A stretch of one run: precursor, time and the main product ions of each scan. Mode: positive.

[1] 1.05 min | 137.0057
idx	m/z	RA
1	106.9991	999
2	97.9930	837
3	116.0037	458
4	98.9908	165
5	114.9832	101
6	99.9897	76
7	137.0033	75
8	106.9601	70
9	105.9810	63
10	104.1302	62

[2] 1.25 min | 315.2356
idx	m/z	RA
1	240.9853	999
2	162.9726	911
3	180.9841	268
4	313.2072	152
5	258.9911	103
6	239.1975	83
7	239.9791	83
8	266.9806	82
9	161.9690	80
10	198.9950	76

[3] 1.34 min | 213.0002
idx	m/z	RA
1	136.9991	999
2	106.9995	410
3	146.0057	369
4	97.9952	240
5	176.0099	161
6	116.0038	136
7	139.0340	93
8	139.9131	90
9	177.0103	88
10	98.9937	76

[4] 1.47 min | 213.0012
idx	m/z	RA
1	137.0004	999
2	146.0060	652
3	97.9935	325
4	176.0086	284
5	106.9975	208
6	116.0032	157
7	137.9981	153
8	125.9860	59
9	107.9937	59
10	147.0045	51

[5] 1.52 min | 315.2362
idx	m/z	RA
1	162.9727	999
2	237.1060	418
3	313.2129	415
4	240.9861	372
5	178.9449	266
6	136.9953	252
7	179.9687	202
8	235.1853	202
9	146.0056	195
10	239.9739	195

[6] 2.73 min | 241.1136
idx	m/z	RA
1	162.9724	999
2	180.9838	166
3	239.1242	93
4	225.1100	61
5	115.0721	56
6	137.0548	48
7	161.1139	48
8	223.1308	47
9	165.9598	46
10	205.1196	44

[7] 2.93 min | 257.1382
idx	m/z	RA
1	255.1182	999
2	178.9448	725
3	229.1328	646
4	228.0901	395
5	229.0964	320
6	242.1028	314
7	134.9554	312
8	214.0705	298
9	197.9811	232
10	179.1004	227

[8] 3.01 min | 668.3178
idx	m/z	RA
1	422.1894	999
2	632.3156	748
3	339.1527	631
4	378.1628	541
5	419.2379	508
6	423.1964	418
7	633.3204	378
8	586.2535	347
9	665.2931	337
10	585.2557	334

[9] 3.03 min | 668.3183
idx	m/z	RA
1	339.1512	999
2	422.1884	765
3	632.3141	713
4	585.2576	426
5	423.1966	194
6	586.2597	187
7	242.1009	181
8	633.3162	171
9	325.1353	158
10	340.1514	142

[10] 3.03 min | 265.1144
idx	m/z	RA
1	263.1285	999
2	139.0361	749
3	229.1564	654
4	201.0331	470
5	247.1667	464
6	263.0793	458
7	191.0674	452
8	217.1229	440
9	163.0717	434
10	203.1080	393

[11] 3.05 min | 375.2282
idx	m/z	RA
1	373.1616	999
2	373.1974	477
3	131.0829	246
4	189.1255	192
5	91.0545	189
6	292.2064	175
7	269.1474	158
8	343.1824	154
9	211.1003	148
10	339.2018	129

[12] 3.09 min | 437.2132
idx	m/z	RA
1	435.2376	999
2	145.0993	675
3	435.1032	641
4	175.0718	565
5	206.0469	565
6	434.0773	565
7	189.0936	524
8	404.2230	489
9	359.2199	475
10	137.0176	441

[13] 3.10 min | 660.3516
idx	m/z	RA
1	642.3157	999
2	643.3197	478
3	644.3134	337
4	359.2203	244
5	280.1074	241
6	244.1311	165
7	116.0681	155
8	224.0477	148
9	198.1106	137
10	645.3099	132

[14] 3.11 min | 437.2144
idx	m/z	RA
1	261.1408	999
2	192.0282	836
3	434.0886	733
4	435.2296	700
5	405.1390	506
6	359.2074	486
7	189.0862	454
8	206.0493	454
9	420.0611	435
10	172.9992	428

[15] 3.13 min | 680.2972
idx	m/z	RA
1	662.2587	999
2	664.2538	845
3	663.2635	585
4	244.1346	345
5	224.0464	319
6	665.2615	276
7	280.1067	268
8	218.0586	168
9	116.0693	158
10	226.0419	120

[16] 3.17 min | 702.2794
idx	m/z	RA
1	630.2991	999
2	666.2697	766
3	337.1347	552
4	583.2393	428
5	631.3090	413
6	375.2032	383
7	355.1805	323
8	339.1433	312
9	420.1693	308
10	361.2343	304

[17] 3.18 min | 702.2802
idx	m/z	RA
1	666.2791	999
2	630.2928	922
3	420.1711	444
4	337.1381	362
5	586.2713	337
6	351.2055	331
7	375.2144	331
8	583.2316	306
9	377.2266	301
10	333.2155	276

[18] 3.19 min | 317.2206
idx	m/z	RA
1	162.9717	999
2	240.9871	424
3	315.2278	273
4	229.1559	184
5	239.1257	172
6	301.2092	159
7	129.0626	146
8	145.1004	146
9	183.1151	128
10	169.1009	122

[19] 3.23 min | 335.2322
idx	m/z	RA
1	317.2067	999
2	333.2034	390
3	179.9589	365
4	199.1073	265
5	300.2034	253
6	277.2131	248
7	333.1678	213
8	318.2149	205
9	131.0837	196
10	136.8392	196

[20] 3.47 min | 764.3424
idx	m/z	RA
1	746.3038	999
2	389.1927	635
3	420.1223	586
4	418.0648	542
5	434.0932	493
6	334.1942	475
7	413.2074	469
8	359.2140	450
9	377.2296	450
10	608.2351	450

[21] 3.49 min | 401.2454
idx	m/z	RA
1	172.0861	999
2	208.0646	756
3	399.1130	590
4	210.0627	450
5	174.0856	403
6	303.1955	282
7	141.0456	273
8	364.1447	249
9	173.0950	246
10	107.0837	231

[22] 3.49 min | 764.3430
idx	m/z	RA
1	422.1005	999
2	389.1917	957
3	432.0858	835
4	651.2698	814
5	750.2997	799
6	747.3054	785
7	608.2391	771
8	748.3116	771
9	430.0869	728
10	436.1034	728

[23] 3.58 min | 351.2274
idx	m/z	RA
1	207.0986	999
2	349.1986	895
3	263.1196	493
4	222.1259	459
5	189.0854	441
6	289.1347	426
7	208.0971	417
8	145.1010	412
9	163.1083	412
10	275.1967	369

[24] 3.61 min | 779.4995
idx	m/z	RA
1	401.2289	999
2	402.2319	346
3	416.0709	141
4	418.0768	120
5	456.0452	89
6	386.1245	86
7	402.1198	73
8	452.0405	73
9	455.0453	72
10	380.0970	68

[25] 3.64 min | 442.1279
idx	m/z	RA
1	440.1106	999
2	439.1151	350
3	210.0617	349
4	212.0598	312
5	211.0664	102
6	174.0885	89
7	213.0616	85
8	172.0892	83
9	214.0734	57
10	136.1129	52

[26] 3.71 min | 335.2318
idx	m/z	RA
1	333.1980	999
2	318.2087	647
3	145.0990	586
4	149.0929	580
5	159.1143	524
6	317.2073	463
7	256.9562	407
8	117.0706	382
9	297.1935	376
10	251.1749	364

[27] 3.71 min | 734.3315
idx	m/z	RA
1	389.1874	999
2	417.2260	569
3	390.1924	409
4	367.2060	405
5	229.0750	334
6	690.2741	321
7	207.0962	285
8	391.2074	264
9	333.2074	232
10	368.2133	222

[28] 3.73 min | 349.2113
idx	m/z	RA
1	275.1251	999
2	347.1800	128
3	276.1261	123
4	331.1835	95
5	332.1889	79
6	289.1331	70
7	333.2038	67
8	233.1121	59
9	279.1251	59
10	237.0782	58

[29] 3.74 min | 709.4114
idx	m/z	RA
1	367.2078	999
2	331.1874	250
3	332.1873	208
4	207.0981	191
5	369.2146	115
6	368.2145	111
7	399.2112	108
8	221.1110	97
9	208.0576	96
10	233.1141	96

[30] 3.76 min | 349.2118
idx	m/z	RA
1	275.1239	999
2	276.1259	368
3	332.1970	203
4	303.1902	158
5	347.1465	158
6	347.1824	155
7	159.0842	97
8	286.0135	95
9	193.0928	92
10	132.0897	91

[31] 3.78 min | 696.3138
idx	m/z	RA
1	331.1876	999
2	678.2736	531
3	599.2175	314
4	679.2849	267
5	680.2681	249
6	640.2232	245
7	652.2665	228
8	653.2581	223
9	634.2460	221
10	224.0859	204

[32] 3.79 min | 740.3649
idx	m/z	RA
1	437.1902	999
2	331.1885	730
3	385.1718	723
4	436.1300	599
5	430.0856	592
6	359.2213	585
7	604.2498	565
8	544.2228	530
9	442.1855	510
10	340.1573	503

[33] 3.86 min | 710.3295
idx	m/z	RA
1	412.1422	999
2	693.3111	956
3	708.2711	896
4	251.0879	870
5	554.2383	818
6	614.2725	801
7	654.2717	741
8	555.2248	723
9	331.1828	706
10	674.3429	706

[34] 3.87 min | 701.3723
idx	m/z	RA
1	331.1854	999
2	332.1890	369
3	402.1931	148
4	391.2076	136
5	685.3192	121
6	333.1905	96
7	656.3110	96
8	329.1148	93
9	391.1620	90
10	335.1817	87

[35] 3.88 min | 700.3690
idx	m/z	RA
1	331.1862	999
2	332.1936	225
3	391.2062	203
4	698.2868	152
5	347.1496	136
6	331.2376	117
7	191.0647	108
8	207.0970	102
9	392.2157	98
10	353.1651	89

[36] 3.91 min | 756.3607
idx	m/z	RA
1	738.3187	999
2	739.3272	487
3	558.2438	398
4	429.1635	293
5	559.2470	243
6	740.3293	235
7	318.1305	198
8	391.2088	198
9	695.3068	190
10	694.2787	186

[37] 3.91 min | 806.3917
idx	m/z	RA
1	692.2910	999
2	456.0660	570
3	210.0733	558
4	804.4017	558
5	339.1485	447
6	694.2913	429
7	440.1220	405
8	693.2921	376
9	136.1162	329
10	230.0704	323

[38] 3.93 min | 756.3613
idx	m/z	RA
1	738.3196	999
2	445.2563	865
3	391.2086	545
4	446.2589	242
5	558.2442	234
6	739.3215	218
7	430.1576	194
8	694.2927	193
9	385.2328	174
10	429.1605	174

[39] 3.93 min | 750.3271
idx	m/z	RA
1	385.2341	999
2	445.2543	771
3	567.2147	500
4	323.1990	434
5	558.2315	423
6	694.2892	413
7	331.1862	396
8	391.2116	380
9	446.2676	364
10	419.1244	336

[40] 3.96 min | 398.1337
idx	m/z	RA
1	94.0659	999
2	240.2208	719
3	141.0458	576
4	253.1106	576
5	353.1673	542
6	95.0685	534
7	362.2692	525
8	103.0183	508
9	310.1167	491
10	310.9094	491

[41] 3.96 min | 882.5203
idx	m/z	RA
1	178.1228	999
2	762.3701	999
3	867.5051	791
4	278.1787	692
5	269.1053	683
6	764.3773	673
7	730.3522	662
8	866.4807	662
9	361.1676	643
10	461.2485	623

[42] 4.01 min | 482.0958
idx	m/z	RA
1	480.0748	999
2	141.0463	720
3	208.0446	575
4	207.0531	533
5	206.0505	509
6	139.0286	484
7	448.0904	424
8	174.1094	412
9	105.0734	369
10	289.0814	369

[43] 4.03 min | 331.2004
idx	m/z	RA
1	329.2195	999
2	315.1920	965
3	167.0745	577
4	173.0595	577
5	231.1402	533
6	236.7627	522
7	313.2307	522
8	91.0545	500
9	171.0363	500
10	176.0809	500

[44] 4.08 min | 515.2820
idx	m/z	RA
1	399.2126	999
2	437.2104	556
3	137.0560	443
4	91.0565	387
5	133.1020	373
6	309.0522	366
7	387.1773	366
8	275.1991	359
9	399.1810	359
10	222.0333	352

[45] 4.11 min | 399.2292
idx	m/z	RA
1	383.2203	999
2	339.1911	957
3	356.0916	855
4	320.1131	711
5	283.2014	685
6	166.0677	618
7	195.0965	609
8	329.1729	592
9	364.1365	592
10	397.1889	584

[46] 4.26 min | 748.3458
idx	m/z	RA
1	385.2321	999
2	663.2625	483
3	627.2861	366
4	386.2304	224
5	712.3394	199
6	713.3583	191
7	595.2651	188
8	607.1985	186
9	355.1821	164
10	212.1107	161

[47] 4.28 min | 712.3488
idx	m/z	RA
1	694.3058	999
2	662.2842	445
3	680.2924	422
4	479.1898	355
5	695.3090	243
6	696.3079	222
7	664.2802	203
8	682.2943	191
9	681.2948	190
10	116.0702	173

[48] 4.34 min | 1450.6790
idx	m/z	RA
1	734.3030	999
2	736.3019	701
3	735.3053	648
4	737.3029	263
5	1447.6183	75
6	738.3027	71
7	1446.6210	54
8	1448.6143	42
9	1445.6167	26
10	739.3008	16

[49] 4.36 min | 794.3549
idx	m/z	RA
1	692.2900	999
2	694.2848	664
3	622.1748	453
4	695.2908	393
5	693.2944	385
6	624.1859	329
7	649.2628	271
8	734.3001	263
9	452.1102	234
10	321.1420	219

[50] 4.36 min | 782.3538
idx	m/z	RA
1	595.2367	999
2	680.2903	812
3	697.2513	615
4	698.2676	450
5	598.2461	423
6	761.7734	406
7	681.3050	379
8	738.2696	379
9	636.2610	373
10	596.2429	351

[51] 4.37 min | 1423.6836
idx	m/z	RA
1	722.3035	999
2	712.3154	828
3	723.3041	413
4	724.2994	406
5	662.2842	375
6	680.2934	347
7	694.3087	337
8	714.3195	272
9	713.3248	272
10	725.3042	199

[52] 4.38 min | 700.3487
idx	m/z	RA
1	682.3082	999
2	683.3128	428
3	650.2826	396
4	684.3088	291
5	668.2913	259
6	346.1186	224
7	651.2841	152
8	467.1904	136
9	652.2821	123
10	670.2841	119

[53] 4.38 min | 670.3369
idx	m/z	RA
1	638.2814	999
2	640.2802	413
3	639.2843	322
4	244.1318	210
5	641.2880	182
6	280.1088	163
7	322.1189	145
8	324.1168	115
9	455.1949	108
10	156.0989	94

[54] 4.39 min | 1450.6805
idx	m/z	RA
1	734.3026	999
2	736.3007	778
3	735.3043	579
4	737.3027	253
5	738.3040	62
6	1447.6149	56
7	1446.6161	35
8	1448.6178	34
9	1445.6149	23
10	739.3077	14

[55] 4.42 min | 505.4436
idx	m/z	RA
1	221.1500	999
2	348.1428	892
3	421.3320	862
4	347.1456	853
5	363.3252	813
6	291.1695	735
7	487.4140	715
8	316.0712	617
9	195.1225	578
10	461.2827	568

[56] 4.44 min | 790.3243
idx	m/z	RA
1	692.2906	999
2	736.3046	475
3	693.2864	245
4	445.1571	228
5	651.2594	211
6	694.2874	202
7	737.3062	199
8	772.2913	170
9	501.2168	154
10	322.1137	147

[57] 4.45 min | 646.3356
idx	m/z	RA
1	596.2710	999
2	628.2979	957
3	597.2725	360
4	598.2728	322
5	630.3004	265
6	629.3018	212
7	256.1278	131
8	631.2965	123
9	616.2979	109
10	230.1512	101

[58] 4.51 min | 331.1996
idx	m/z	RA
1	205.0822	999
2	245.1132	981
3	316.2598	557
4	329.2469	549
5	173.0917	524
6	135.1172	339
7	315.2025	339
8	201.0459	324
9	329.1713	291
10	173.1277	288

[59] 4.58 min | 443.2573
idx	m/z	RA
1	383.2158	999
2	291.1939	200
3	410.0876	191
4	365.2277	178
5	333.2024	176
6	285.1329	170
7	385.2188	170
8	323.2000	165
9	363.2463	163
10	364.2518	159

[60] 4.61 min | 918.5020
idx	m/z	RA
1	790.0139	999
2	288.2262	870
3	798.3602	787
4	330.1344	764
5	609.1345	705
6	595.2543	670
7	116.0697	658
8	356.1436	658
9	377.2363	658
10	197.0572	635

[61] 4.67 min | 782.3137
idx	m/z	RA
1	746.3007	999
2	661.2512	926
3	443.2330	620
4	386.2362	539
5	663.2617	472
6	748.3318	400
7	600.2462	382
8	383.2220	378
9	643.2437	357
10	617.2212	340

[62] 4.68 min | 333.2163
idx	m/z	RA
1	257.1066	999
2	331.1836	879
3	313.1754	825
4	165.0484	567
5	215.1007	326
6	249.1070	326
7	243.0887	301
8	316.2603	287
9	297.1914	280
10	105.0666	273

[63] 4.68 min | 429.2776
idx	m/z	RA
1	369.2403	999
2	370.2435	421
3	385.2303	306
4	369.2000	268
5	386.2411	268
6	310.2229	256
7	309.2141	222
8	257.1126	218
9	409.2130	210
10	147.1195	207

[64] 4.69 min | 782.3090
idx	m/z	RA
1	746.3005	999
2	661.2433	583
3	747.3035	514
4	692.2908	308
5	663.2281	282
6	702.2979	251
7	750.2916	247
8	690.2939	241
9	779.3481	241
10	383.2178	231

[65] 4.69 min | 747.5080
idx	m/z	RA
1	385.2318	999
2	386.2307	286
3	459.2337	198
4	426.2563	173
5	345.1998	161
6	231.1433	127
7	684.3396	125
8	160.0831	121
9	323.0699	119
10	117.0706	113

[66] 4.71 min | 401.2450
idx	m/z	RA
1	341.2047	999
2	325.1754	348
3	357.2075	248
4	342.2131	235
5	253.1055	212
6	307.1518	209
7	239.0944	178
8	321.9939	176
9	384.2298	165
10	399.3192	165

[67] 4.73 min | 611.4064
idx	m/z	RA
1	307.1578	999
2	325.1682	545
3	211.0617	535
4	239.0955	458
5	257.1066	432
6	229.0729	407
7	308.1599	318
8	343.1813	253
9	253.1097	235
10	326.1656	211

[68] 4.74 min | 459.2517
idx	m/z	RA
1	299.1572	999
2	91.0526	797
3	177.0872	797
4	330.2099	782
5	271.1299	767
6	399.0863	753
7	175.1078	709
8	325.1776	709
9	345.2601	681
10	349.1689	681

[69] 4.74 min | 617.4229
idx	m/z	RA
1	331.1858	999
2	333.2046	370
3	332.1889	339
4	313.1739	220
5	309.2036	159
6	334.2072	129
7	116.9910	125
8	246.1610	118
9	217.0829	114
10	479.1826	110

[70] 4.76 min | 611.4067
idx	m/z	RA
1	211.0631	999
2	307.1581	603
3	325.1690	553
4	229.0760	397
5	308.1591	244
6	239.0961	230
7	247.0819	160
8	181.0512	150
9	225.0792	144
10	257.1122	131

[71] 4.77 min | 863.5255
idx	m/z	RA
1	443.2406	999
2	383.2193	662
3	444.2434	322
4	384.2229	165
5	323.1994	81
6	445.2470	70
7	324.2008	33
8	444.0903	32
9	446.0808	28
10	385.2284	27

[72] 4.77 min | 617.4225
idx	m/z	RA
1	331.1851	999
2	333.2040	475
3	332.1918	309
4	309.1996	258
5	313.1724	179
6	334.1978	121
7	215.0567	117
8	188.0762	111
9	257.1133	111
10	245.1080	105

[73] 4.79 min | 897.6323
idx	m/z	RA
1	611.3819	999
2	307.1571	948
3	211.0633	819
4	325.1662	585
5	612.3814	370
6	229.0746	349
7	308.1605	311
8	479.2675	231
9	343.1778	166
10	326.1681	164

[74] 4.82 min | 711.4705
idx	m/z	RA
1	291.1924	999
2	429.2610	201
3	292.1949	172
4	443.2404	164
5	383.2191	145
6	309.2040	75
7	444.2451	72
8	369.2377	66
9	323.2017	41
10	189.1612	34

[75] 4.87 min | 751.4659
idx	m/z	RA
1	333.2019	999
2	443.2402	797
3	383.2187	412
4	331.1838	314
5	749.3188	273
6	336.2541	271
7	751.4649	191
8	207.0966	187
9	487.2154	179
10	313.1678	162

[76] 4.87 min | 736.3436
idx	m/z	RA
1	651.2642	999
2	734.3022	476
3	652.2651	457
4	653.2650	220
5	436.1516	200
6	315.1904	195
7	550.2201	164
8	633.2523	153
9	317.2044	142
10	211.0593	134

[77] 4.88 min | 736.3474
idx	m/z	RA
1	651.2646	999
2	652.2645	372
3	653.2637	361
4	734.3026	256
5	654.2653	170
6	692.2919	138
7	633.2509	137
8	607.2461	124
9	550.2206	115
10	591.2654	96

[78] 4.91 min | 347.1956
idx	m/z	RA
1	211.0631	999
2	308.1583	749
3	155.1081	729
4	325.1625	597
5	109.0990	583
6	251.1940	520
7	187.1137	444
8	173.1094	409
9	243.1756	409
10	228.1875	402

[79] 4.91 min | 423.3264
idx	m/z	RA
1	405.2987	999
2	387.2889	508
3	275.2030	328
4	406.3001	307
5	309.1990	251
6	407.3107	250
7	347.1768	242
8	408.3258	240
9	235.2058	226
10	251.2005	223

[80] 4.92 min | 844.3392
idx	m/z	RA
1	694.3041	999
2	695.3126	454
3	696.3041	449
4	658.3286	231
5	827.3085	229
6	826.2938	207
7	828.2933	192
8	697.3033	179
9	746.3052	159
10	448.1959	117

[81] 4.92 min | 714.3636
idx	m/z	RA
1	696.3252	999
2	664.2958	700
3	682.3056	686
4	698.3201	531
5	291.1919	396
6	697.3315	348
7	666.2959	299
8	665.3007	293
9	290.0911	275
10	467.1950	269

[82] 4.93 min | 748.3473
idx	m/z	RA
1	651.2655	999
2	704.2898	874
3	436.1465	571
4	706.2932	460
5	745.3301	460
6	705.2945	457
7	707.2900	453
8	746.2968	350
9	591.2770	335
10	399.2121	332

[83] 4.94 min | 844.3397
idx	m/z	RA
1	694.3071	999
2	695.3087	431
3	696.3090	411
4	697.3035	381
5	658.3307	260
6	826.2982	259
7	651.2645	237
8	828.3051	230
9	746.3087	181
10	827.2919	136

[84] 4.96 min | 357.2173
idx	m/z	RA
1	270.1589	999
2	229.1199	562
3	311.1592	251
4	230.1240	248
5	291.1939	248
6	287.1617	172
7	355.1767	132
8	271.1596	112
9	292.1956	111
10	339.1960	110

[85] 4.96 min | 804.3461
idx	m/z	RA
1	589.1942	999
2	591.2004	538
3	590.1894	503
4	400.1907	432
5	456.1176	425
6	513.7208	390
7	711.2582	390
8	116.0679	383
9	402.2101	376
10	409.1813	376

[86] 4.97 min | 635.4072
idx	m/z	RA
1	347.1839	999
2	348.1849	473
3	309.1956	208
4	207.1009	167
5	349.1611	157
6	241.0762	152
7	446.1288	147
8	211.0647	117
9	633.2463	112
10	348.1499	106

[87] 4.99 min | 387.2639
idx	m/z	RA
1	309.2036	999
2	207.0981	443
3	310.2068	396
4	208.1005	107
5	327.2278	55
6	223.1107	52
7	195.1200	47
8	157.0395	45
9	261.0863	44
10	166.0962	41

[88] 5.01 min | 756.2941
idx	m/z	RA
1	720.2889	999
2	635.2365	454
3	721.2875	399
4	740.3593	330
5	722.2827	265
6	636.2407	226
7	723.2892	219
8	754.2944	212
9	638.2279	201
10	389.2594	187

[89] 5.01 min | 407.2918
idx	m/z	RA
1	309.1995	999
2	372.1301	663
3	207.0994	404
4	331.1841	287
5	229.0790	228
6	102.8950	213
7	366.1927	188
8	373.1283	185
9	107.0857	176
10	191.0684	176

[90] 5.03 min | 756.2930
idx	m/z	RA
1	720.2870	999
2	635.2296	571
3	722.2860	517
4	721.2932	409
5	637.2275	320
6	723.2850	320
7	196.0980	254
8	740.3547	241
9	491.1935	203
10	309.2000	200

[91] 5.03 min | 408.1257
idx	m/z	RA
1	333.2018	999
2	372.1294	752
3	207.0983	659
4	237.1839	558
5	317.2064	558
6	373.1470	542
7	374.1282	519
8	206.0358	480
9	309.2096	472
10	135.0757	449

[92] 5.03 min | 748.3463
idx	m/z	RA
1	746.3012	999
2	702.2778	368
3	589.2720	160
4	438.1556	158
5	307.1252	149
6	359.2257	147
7	745.3143	147
8	651.2631	136
9	704.2891	129
10	440.1660	127

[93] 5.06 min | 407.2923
idx	m/z	RA
1	372.1337	999
2	388.1163	527
3	193.0837	522
4	331.1474	446
5	237.1808	375
6	304.1349	350
7	56.9656	315
8	195.0089	309
9	405.1568	294
10	312.1458	289

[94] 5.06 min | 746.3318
idx	m/z	RA
1	728.2867	999
2	462.1642	921
3	359.2130	898
4	385.2372	864
5	590.2297	819
6	710.3023	797
7	328.0859	707
8	154.1330	674
9	730.2829	663
10	165.1252	629

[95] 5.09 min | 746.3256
idx	m/z	RA
1	728.2717	999
2	730.2632	903
3	116.0661	608
4	716.2562	608
5	617.2557	576
6	479.1835	544
7	590.2363	493
8	346.1205	480
9	703.2832	480
10	433.1880	467

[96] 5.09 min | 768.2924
idx	m/z	RA
1	732.2877	999
2	734.2874	613
3	733.2874	465
4	735.2788	321
5	720.2923	213
6	490.1999	149
7	736.2737	140
8	738.2844	101
9	222.0728	97
10	408.1080	92

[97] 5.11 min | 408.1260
idx	m/z	RA
1	372.1337	999
2	330.2008	488
3	237.1809	472
4	374.1256	273
5	193.0815	234
6	147.1182	225
7	345.1061	221
8	346.0947	221
9	388.1158	208
10	373.1338	205

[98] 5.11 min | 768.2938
idx	m/z	RA
1	732.2891	999
2	733.2902	478
3	734.2853	400
4	735.2919	162
5	688.2704	142
6	408.1095	129
7	490.1943	115
8	690.2538	81
9	689.2628	75
10	635.2296	74

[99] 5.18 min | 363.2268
idx	m/z	RA
1	361.2282	999
2	283.2000	607
3	325.1516	484
4	119.0884	430
5	201.1655	430
6	272.8761	415
7	321.1552	407
8	360.2299	400
9	195.1039	377
10	324.1582	369

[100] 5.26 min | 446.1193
idx	m/z	RA
1	410.1245	999
2	412.1305	323
3	411.1288	203
4	443.2429	121
5	420.0636	116
6	416.0469	98
7	222.0259	89
8	371.0357	88
9	406.1556	86
10	414.0437	82

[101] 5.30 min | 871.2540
idx	m/z	RA
1	446.1028	999
2	448.1017	711
3	450.1061	327
4	410.1266	324
5	447.1039	283
6	412.1280	209
7	449.1072	201
8	411.1309	120
9	414.1314	102
10	413.1308	79

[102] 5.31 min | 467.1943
idx	m/z	RA
1	387.2473	999
2	388.2521	248
3	389.2541	89
4	385.2410	85
5	173.0909	76
6	131.0852	68
7	186.9068	64
8	369.2227	63
9	132.0554	62
10	388.1466	62

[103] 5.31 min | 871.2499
idx	m/z	RA
1	448.0986	999
2	446.1014	914
3	410.1246	623
4	412.1227	435
5	450.1016	266
6	447.1010	213
7	413.1263	171
8	449.1017	162
9	411.1259	147
10	452.0996	115

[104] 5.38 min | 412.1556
idx	m/z	RA
1	283.0960	999
2	317.1772	774
3	325.1560	684
4	271.0945	648
5	353.1829	540
6	178.0757	513
7	261.1018	513
8	297.0720	513
9	380.0825	504
10	327.2733	477

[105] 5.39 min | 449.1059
idx	m/z	RA
1	446.0818	999
2	447.0862	555
3	412.1130	206
4	410.1117	156
5	408.1060	130
6	372.1319	123
7	211.1443	114
8	409.1118	113
9	373.1376	112
10	206.1205	108

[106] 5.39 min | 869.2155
idx	m/z	RA
1	446.0835	999
2	444.0840	970
3	448.0793	418
4	447.0898	330
5	445.0847	315
6	410.1097	252
7	408.1122	215
8	372.1336	152
9	412.1081	131
10	442.0640	116

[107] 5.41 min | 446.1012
idx	m/z	RA
1	444.0848	999
2	408.1101	298
3	410.1085	171
4	372.1316	114
5	409.1105	67
6	412.1140	46
7	374.1274	33
8	373.1327	24
9	411.1095	24
10	229.1582	22

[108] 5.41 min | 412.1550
idx	m/z	RA
1	410.1227	999
2	283.0932	638
3	337.0994	258
4	355.0964	251
5	245.1351	243
6	335.2165	221
7	146.9879	210
8	197.1857	203
9	335.0671	203
10	281.1844	199

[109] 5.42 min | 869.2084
idx	m/z	RA
1	446.0818	999
2	444.0836	607
3	448.0812	231
4	410.1071	197
5	447.0858	173
6	445.0862	161
7	408.1113	153
8	442.0701	74
9	372.1353	70
10	412.1038	41

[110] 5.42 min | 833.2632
idx	m/z	RA
1	412.1377	999
2	446.0830	977
3	444.0825	884
4	414.1381	822
5	410.1241	514
6	447.0788	303
7	413.1429	225
8	408.1070	222
9	448.0782	220
10	442.0666	199

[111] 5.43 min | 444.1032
idx	m/z	RA
1	408.1098	999
2	442.0708	841
3	410.1058	590
4	372.1331	318
5	409.1096	177
6	411.1071	130
7	412.1082	109
8	373.1375	101
9	361.2347	86
10	304.1127	52

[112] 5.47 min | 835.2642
idx	m/z	RA
1	446.0833	999
2	410.1253	784
3	444.0848	672
4	412.1324	661
5	414.1358	521
6	448.0798	277
7	413.1291	210
8	415.1219	208
9	447.0880	195
10	445.0903	185

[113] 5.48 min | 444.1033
idx	m/z	RA
1	408.1085	999
2	442.0620	782
3	410.1055	459
4	372.1323	225
5	409.1112	211
6	374.1261	80
7	423.6762	75
8	441.0585	73
9	425.1656	68
10	442.3336	64

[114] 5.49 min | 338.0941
idx	m/z	RA
1	302.1049	999
2	275.2009	372
3	303.1073	267
4	304.1004	251
5	125.0950	230
6	258.2795	113
7	191.1455	101
8	321.2481	94
9	293.2055	91
10	217.1443	86

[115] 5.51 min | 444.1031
idx	m/z	RA
1	442.0525	999
2	408.1061	289
3	441.0508	270
4	410.1019	222
5	423.6513	212
6	409.1248	166
7	297.1128	132
8	319.0653	132
9	424.1635	125
10	397.1171	120

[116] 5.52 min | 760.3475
idx	m/z	RA
1	442.0546	999
2	446.0844	977
3	444.0849	754
4	444.0502	656
5	448.0805	553
6	443.0581	442
7	441.0648	410
8	445.0851	352
9	369.2328	254
10	447.8748	254

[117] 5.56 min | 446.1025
idx	m/z	RA
1	444.0851	999
2	414.0538	178
3	412.1407	170
4	416.0514	138
5	184.0480	134
6	408.1127	113
7	275.1224	111
8	271.0940	110
9	418.0793	104
10	371.0237	96

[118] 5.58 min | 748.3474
idx	m/z	RA
1	663.2650	999
2	507.1956	370
3	665.2617	323
4	645.2561	320
5	664.2686	278
6	704.2907	245
7	646.2581	192
8	601.2646	152
9	666.2610	147
10	619.2385	131

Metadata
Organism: Cyanobacteria
Acquired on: maXis
Preparation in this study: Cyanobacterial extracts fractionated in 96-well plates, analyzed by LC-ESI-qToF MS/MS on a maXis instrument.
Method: LC-ESI-qToF MS/MS, maXis
Project: Cyanobacteria
MassIVE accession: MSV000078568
